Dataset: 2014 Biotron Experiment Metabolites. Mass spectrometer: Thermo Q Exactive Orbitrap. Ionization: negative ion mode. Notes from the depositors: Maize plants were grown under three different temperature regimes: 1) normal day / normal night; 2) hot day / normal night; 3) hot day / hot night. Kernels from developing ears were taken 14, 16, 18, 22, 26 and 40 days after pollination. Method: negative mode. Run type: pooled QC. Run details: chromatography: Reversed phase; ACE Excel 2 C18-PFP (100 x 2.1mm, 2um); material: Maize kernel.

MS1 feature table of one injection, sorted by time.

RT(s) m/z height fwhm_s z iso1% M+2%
111 244.9291 3.0e4 39 - - -
111 508.8752 1.8e4 10 - - -
111 162.8390 1.5e4 9 - - -
111 132.0302 1.5e4 2 - - -
111 90.9807 2.1e4 4 - - -
112 290.9065 1.5e4 3 - - -
112 336.8579 1.5e4 10 - - -
113 272.8897 4.0e4 345 - - -
113 266.8473 1.6e4 3 - - -
113 75.0081 7.4e4 3 - - -
113 112.9542 2.3e4 4 - - -
113 88.9660 2.1e4 4 - - -
113 302.8956 3.1e4 59 - - -
114 92.0065 1.4e5 10 - - -
114 91.0259 2.1e4 3 - - -
114 89.0096 2.4e4 4 - - -
115 238.8774 1.9e4 12 - - -
115 270.9167 1.5e4 5 - - -
115 156.9626 1.7e4 93 - - -
116 90.9936 6.8e4 5 - - -
116 328.9061 1.8e4 15 - - -
116 260.9159 1.5e4 3 - - -
116 352.9047 2.7e4 28 - - -
116 134.9934 2.3e4 10 - - -
116 114.9515 2.1e4 41 - - -
117 112.9726 3.2e4 11 - - -
117 112.9536 2.4e4 14 - - -
119 90.9801 2.2e4 14 - - -
119 129.9363 1.7e4 6 - - -
119 270.9168 1.8e4 6 - - -
120 208.9166 3.3e4 200 - - -
120 136.9323 1.5e4 6 - - -
120 89.9908 1.7e5 29 - - -
120 91.0269 1.9e4 6 - - -
121 530.8800 1.5e4 8 - - -
122 113.0179 2.2e4 12 - - -
122 340.9374 1.5e4 7 - - -
122 146.9610 1.8e5 21 - - -
123 430.8608 1.7e4 4 - - -
124 91.0258 2.2e4 6 - - -
124 88.9784 5.2e4 10 - - -
124 112.9723 4.0e4 6 - - -
124 134.9934 2.8e4 21 - - -
125 302.8982 2.5e4 8 - - -
125 75.0081 8.0e4 5 - - -
126 366.8612 1.8e4 2 - - -
127 328.9057 1.9e4 10 - - -
127 89.0239 8.0e4 48 - - -
130 156.8949 1.9e4 8 - - -
130 88.9660 1.9e4 2 - - -
130 88.9967 3.5e4 8 - - -
130 89.0099 2.4e4 15 - - -
130 112.9546 1.8e4 4 - - -
131 238.8773 1.6e4 4 - - -
131 92.0065 1.5e5 17 - - -
132 112.9726 3.6e4 3 - - -
132 90.9808 1.8e4 5 - - -
133 160.8418 1.6e4 4 - - -
133 234.3691 1.8e4 6 - - -
133 202.9128 1.7e4 1 - - -
134 113.0178 2.2e4 5 - - -
135 333.9145 1.6e4 6 - - -
135 101.9749 1.9e4 10 - - -
136 189.9313 1.5e4 7 - - -
136 118.9926 4.0e4 102 - - -
136 244.8973 1.8e4 7 - - -
137 111.0085 2.4e4 14 - - -
137 328.9064 1.9e4 6 - - -
138 89.0096 2.6e4 15 - - -
138 113.0168 2.3e4 4 - - -
138 340.8764 1.9e4 5 - - -
139 112.9545 2.1e4 9 - - -
139 318.8698 1.9e4 18 - - -
139 250.9645 1.5e4 13 - - -
140 160.9401 1.8e4 4 - - -
141 128.9472 4.6e4 359 - - -
142 284.9171 4.6e4 283 - - -
142 134.9935 2.9e4 9 - - -
142 306.8978 1.9e4 14 - - -
142 328.9068 1.9e4 4 - - -
143 92.0065 1.7e5 15 - - -
143 75.0081 8.2e4 31 - - -
143 386.8576 2.4e4 3 - - -
143 113.0169 2.4e4 27 - - -
143 238.8773 1.5e4 5 - - -
144 247.9221 1.5e4 11 - - -
145 88.9970 3.7e4 2 - - -
145 112.9727 3.4e4 8 - - -
146 121.0042 1.5e4 26 - - -
147 90.9920 7.4e4 11 - - -
148 246.9705 1.6e4 15 - - -
148 220.9235 3.8e4 313 - - -
148 400.8562 1.7e4 2 - - -
148 258.9228 1.5e4 9 - - -
149 335.9120 1.5e4 15 - - -
149 254.9405 1.6e4 6 - - -
149 112.9545 2.2e4 8 - - -
149 290.9068 1.5e4 6 - - -
150 90.9808 1.9e4 8 - - -
150 88.9965 4.2e4 7 - - -
